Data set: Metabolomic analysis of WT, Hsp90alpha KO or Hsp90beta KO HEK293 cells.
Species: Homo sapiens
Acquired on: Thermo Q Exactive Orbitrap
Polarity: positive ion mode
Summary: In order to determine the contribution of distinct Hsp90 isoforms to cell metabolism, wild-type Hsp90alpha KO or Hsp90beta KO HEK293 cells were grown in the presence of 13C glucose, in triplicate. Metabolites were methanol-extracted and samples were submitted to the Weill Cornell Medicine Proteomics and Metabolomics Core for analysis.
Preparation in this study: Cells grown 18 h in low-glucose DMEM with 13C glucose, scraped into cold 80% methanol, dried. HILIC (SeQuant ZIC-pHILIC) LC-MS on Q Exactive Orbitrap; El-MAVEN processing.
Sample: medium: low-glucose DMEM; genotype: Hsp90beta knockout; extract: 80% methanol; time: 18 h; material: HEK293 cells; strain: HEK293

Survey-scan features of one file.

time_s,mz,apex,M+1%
426,131.110,3.5e4,-
426,323.124,3.3e4,-
426,329.159,2.9e4,-
427,438.242,2.0e5,27
427,361.164,1.6e5,-
427,326.192,1.6e5,-
427,132.111,1.2e5,-
427,476.201,6.2e4,-
427,416.224,5.2e4,-
427,177.069,4.1e4,-
427,236.124,3.2e4,-
427,103.123,3.0e4,-
427,277.150,2.8e4,-
427,87.093,2.6e4,-
428,342.133,9.8e4,-
428,367.168,5.9e4,-
428,301.107,4.3e4,-
428,176.092,4.2e4,-
428,476.166,3.7e4,-
428,585.301,3.3e4,-
428,184.108,2.4e4,-
428,93.039,2.3e4,-
428,70.118,2.3e4,-
429,84.081,1.0e5,-
429,405.127,5.4e4,-
429,460.187,2.8e4,-
429,607.283,2.6e4,-
429,348.137,2.3e4,-
431,176.029,1.9e5,-
431,236.074,5.9e4,-
431,364.115,4.7e4,-
431,142.086,3.6e4,-
431,216.058,3.5e4,-
431,423.200,3.2e4,-
431,252.065,3.0e4,-
431,127.050,2.8e4,-
431,89.115,2.3e4,-
431,161.091,2.3e4,-
432,162.076,2.7e5,-
432,407.223,7.0e4,27
